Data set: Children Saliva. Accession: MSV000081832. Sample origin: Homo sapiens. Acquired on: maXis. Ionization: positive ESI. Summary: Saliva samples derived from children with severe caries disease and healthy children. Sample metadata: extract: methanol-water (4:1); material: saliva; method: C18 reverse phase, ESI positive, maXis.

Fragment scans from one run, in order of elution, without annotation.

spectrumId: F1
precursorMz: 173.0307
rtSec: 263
mz_array: [122.0187,131.9313,132.0027,132.9018,133.0134,137.0606,148.0249,149.9417,150.0165,151.9412,156.1008,162.9842,167.9552,173.0303]
intensity_array: [72.8,58.4,100.0,24.6,12.9,13.8,35.0,94.5,56.4,13.8,20.9,17.5,69.6,20.1]

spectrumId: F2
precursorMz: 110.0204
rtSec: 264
mz_array: [87.0045,92.9136,98.0144,99.0142,110.0216]
intensity_array: [97.0,22.7,53.2,43.8,100.0]

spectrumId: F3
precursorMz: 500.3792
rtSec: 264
mz_array: [115.0762,175.1341,205.1578,235.1782,291.2143,297.2368,302.9992,341.1403,366.1046,391.7557,413.1682,420.7724,437.1655,441.9991,459.0221,483.3612,484.3518,497.1917]
intensity_array: [27.4,20.3,15.1,17.0,30.9,16.3,19.3,24.0,15.8,22.0,15.8,18.3,18.0,17.8,22.0,100.0,34.6,19.8]

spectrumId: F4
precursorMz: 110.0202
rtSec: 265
mz_array: [78.0013,87.0027,90.9073,95.9599,96.0080,99.0135,110.0215]
intensity_array: [23.3,22.2,3.0,4.5,16.8,97.5,100.0]

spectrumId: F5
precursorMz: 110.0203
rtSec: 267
mz_array: [87.0032,89.5065,98.5119,98.6251,110.0220]
intensity_array: [19.2,26.0,100.0,3.2,16.0]

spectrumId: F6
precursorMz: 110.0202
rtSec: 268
mz_array: [87.0083,99.0137,110.0192]
intensity_array: [17.8,32.4,100.0]

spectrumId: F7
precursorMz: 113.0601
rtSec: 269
mz_array: [92.5024,98.0590,102.5098]
intensity_array: [100.0,74.7,97.2]

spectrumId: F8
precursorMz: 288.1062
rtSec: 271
mz_array: [103.0585,113.0584,136.0777,139.0239,146.0648,167.0153,184.0427,184.0848,185.0465,187.0164,220.1339,225.0038,234.1986,239.1254,261.9255,269.1066,286.1108,288.1071]
intensity_array: [18.9,42.5,17.6,14.5,16.2,13.9,14.1,13.9,16.4,18.3,31.3,14.5,18.2,19.3,15.1,15.4,35.3,100.0]

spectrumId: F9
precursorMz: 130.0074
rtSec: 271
mz_array: [86.0178,115.9619,116.9766,130.0092]
intensity_array: [20.1,17.5,22.1,100.0]

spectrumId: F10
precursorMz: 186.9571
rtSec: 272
mz_array: [95.0828,105.9312,117.9832,118.9428,119.9746,127.0934,144.9217,145.9331,163.1179,163.9920,166.0235,168.0985,181.9511,186.9543]
intensity_array: [43.1,34.9,54.7,25.0,55.1,44.8,29.7,59.0,100.0,34.5,6.9,23.3,88.8,96.5]

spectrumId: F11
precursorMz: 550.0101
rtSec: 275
mz_array: [106.0009,115.9590,133.9704,176.9604,217.0676,247.9312,291.9363,326.1370,350.0046,365.0182,403.1345,470.9709,488.9543,505.8778,526.9968,527.0422,538.5135,539.4975]
intensity_array: [21.1,56.6,39.1,23.1,21.7,35.7,26.3,25.1,32.6,21.4,29.2,22.6,22.9,26.9,100.0,36.6,34.0,24.0]

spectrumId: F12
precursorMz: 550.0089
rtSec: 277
mz_array: [117.9603,131.0314,166.9425,173.0478,266.1826,282.9591,322.8048,362.1749,439.4079,473.0742,508.9551,510.0091,525.9868,526.0256,526.9908,527.4965,538.5059,539.4951]
intensity_array: [13.0,11.5,11.4,11.2,9.8,12.9,16.1,10.0,12.0,10.4,13.0,10.1,10.8,11.1,100.0,47.7,32.4,11.1]

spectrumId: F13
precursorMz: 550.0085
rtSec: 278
mz_array: [228.0288,229.0204,234.9658,271.8519,287.0770,287.9984,321.9271,352.8874,375.0011,389.9342,424.8931,464.3583,478.1990,509.0016,525.9824,526.9838,527.4986,530.8608]
intensity_array: [27.5,26.2,27.9,25.5,31.3,25.9,44.6,24.1,29.2,28.9,24.1,27.9,32.6,30.6,27.5,100.0,71.8,27.9]

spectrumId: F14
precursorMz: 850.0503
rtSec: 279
mz_array: [247.9188,248.9119,254.9696,256.9670,340.9236,428.0432,450.0439,471.9003,483.3795,550.7513,563.9658,595.6204,664.1938,675.9925,697.4465,808.0015,809.5556,850.0472]
intensity_array: [9.0,7.9,7.5,6.7,10.7,7.7,7.1,6.9,7.7,9.1,7.7,12.7,8.0,13.8,8.8,100.0,7.0,43.0]

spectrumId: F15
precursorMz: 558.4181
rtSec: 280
mz_array: [91.0594,117.0907,175.1291,176.1370,233.1752,268.9967,291.2119,293.2125,313.9347,335.0306,373.0767,441.8055,456.6936,491.7024,536.9944,541.3898,541.4741,543.4102]
intensity_array: [30.4,100.0,24.1,50.9,41.9,32.2,27.1,30.1,24.7,28.6,29.8,27.1,29.5,25.3,28.0,31.0,28.3,30.4]

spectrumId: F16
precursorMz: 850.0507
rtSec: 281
mz_array: [225.0721,322.9218,426.0506,431.9397,433.9338,471.9540,481.1499,548.9589,564.9761,614.9927,675.9861,694.4893,780.2874,807.9943,809.0163,847.6627,848.5503,850.0461]
intensity_array: [8.6,10.9,7.6,9.9,7.8,9.7,8.0,7.6,10.0,6.1,18.7,6.3,7.6,100.0,29.5,8.5,8.0,18.2]

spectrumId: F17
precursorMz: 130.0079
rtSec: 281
mz_array: [113.0603,120.0227,130.0079]
intensity_array: [22.7,26.8,100.0]

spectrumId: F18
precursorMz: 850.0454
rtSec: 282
mz_array: [116.0720,241.1008,263.9487,320.9213,411.9516,418.2175,421.9003,655.9742,675.9816,689.9684,693.9876,748.0703,773.5956,808.0052,808.9958,809.0388,810.9328,850.0460]
intensity_array: [8.6,7.0,4.9,5.0,6.0,5.1,4.5,6.6,4.4,6.4,6.8,5.1,7.2,100.0,7.9,8.1,4.9,28.4]

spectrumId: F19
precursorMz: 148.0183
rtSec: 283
mz_array: [84.1092,88.9812,100.9965,102.0243,105.9592,123.9624,124.0156,125.0184,130.0079,131.9634,148.0183]
intensity_array: [8.9,25.7,39.8,47.6,45.6,77.5,27.2,37.7,100.0,20.4,34.6]

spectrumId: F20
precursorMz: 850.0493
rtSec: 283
mz_array: [312.7491,339.9425,388.9825,419.9812,431.9466,473.4623,562.8405,563.9758,655.9655,659.4063,667.2214,675.9795,687.0107,729.7800,808.0038,808.1119,810.0035,818.0950]
intensity_array: [13.6,12.9,18.8,14.0,26.9,14.0,16.3,15.0,13.4,17.7,20.9,28.0,21.1,14.0,100.0,14.4,34.5,13.4]

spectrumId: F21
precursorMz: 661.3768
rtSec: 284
mz_array: [163.0724,177.0895,178.0886,207.0963,209.1163,239.1237,268.8802,283.1548,312.8791,315.1847,352.4102,374.8274,440.0584,508.7757,546.6474,597.3346,629.3547,630.3489]
intensity_array: [46.5,40.8,18.4,100.0,22.2,31.7,12.9,47.6,17.7,24.3,19.5,14.6,12.7,19.2,16.9,22.8,52.9,13.1]

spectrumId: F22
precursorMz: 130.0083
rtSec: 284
mz_array: [86.0177,88.9826,113.9680,130.0071]
intensity_array: [28.1,16.9,23.5,100.0]

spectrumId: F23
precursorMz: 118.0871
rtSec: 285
mz_array: [117.9856,118.0871,118.1210,118.4687]
intensity_array: [13.7,100.0,14.7,3.1]

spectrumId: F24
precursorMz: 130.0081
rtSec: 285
mz_array: [88.9813,120.9601,130.0078]
intensity_array: [16.1,18.0,100.0]

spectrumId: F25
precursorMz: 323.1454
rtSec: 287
mz_array: [85.0991,141.0899,151.1077,171.0844,172.8586,184.1439,204.9696,211.0932,251.1226,252.0644,256.8444,258.9650,261.0339,279.9586,289.2002,297.1660,308.2450,323.1452]
intensity_array: [5.3,4.3,4.7,4.9,5.3,3.5,6.8,5.3,4.0,4.9,3.3,4.0,3.9,4.0,8.7,3.8,3.6,100.0]

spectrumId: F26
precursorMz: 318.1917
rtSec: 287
mz_array: [113.0600,114.0605,115.0515,139.8645,141.0779,181.1240,185.0851,200.8745,213.1190,214.8702,227.9104,236.8280,237.1056,255.2375,260.0273,293.0890,294.9183,318.1875]
intensity_array: [100.0,15.5,4.9,6.3,5.7,5.1,7.4,3.7,7.2,6.7,6.0,4.1,5.8,4.5,7.4,4.9,4.4,2.9]

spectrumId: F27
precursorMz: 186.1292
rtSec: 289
mz_array: [89.0466,105.9332,114.9736,117.9787,125.9695,128.9481,135.9485,142.0214,144.0797,145.1071,145.9369,154.0160,155.9805,159.9712,163.1149,163.9419,181.1256,181.9511]
intensity_array: [52.4,35.4,43.9,52.4,46.7,40.6,44.8,32.1,47.2,41.0,32.5,40.1,39.2,31.6,100.0,80.6,45.7,63.7]

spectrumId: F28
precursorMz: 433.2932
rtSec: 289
mz_array: [162.1141,164.9874,182.9798,184.0752,197.0129,198.9921,212.9996,226.1068,235.2055,259.0542,261.8462,316.7769,324.8773,358.6637,377.8806,392.8885,393.2176,417.2776]
intensity_array: [71.9,57.1,76.9,59.5,75.2,65.3,69.4,63.7,61.2,55.4,81.0,72.8,64.5,55.4,67.0,71.1,57.9,100.0]

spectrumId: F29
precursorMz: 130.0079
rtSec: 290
mz_array: [97.0099,106.9901,117.9342,130.0067]
intensity_array: [100.0,56.7,31.5,88.2]

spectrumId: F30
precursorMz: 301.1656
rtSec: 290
mz_array: [97.1155,113.0583,113.0974,125.1019,132.9407,137.1335,167.0182,175.1511,182.0541,199.1583,202.9317,203.0628,236.9332,245.0991,260.9000,267.1910,267.2542,279.0593]
intensity_array: [12.9,100.0,15.1,10.8,18.4,14.2,12.5,12.3,18.8,14.2,11.2,15.8,16.4,13.8,16.9,14.0,11.0,15.4]
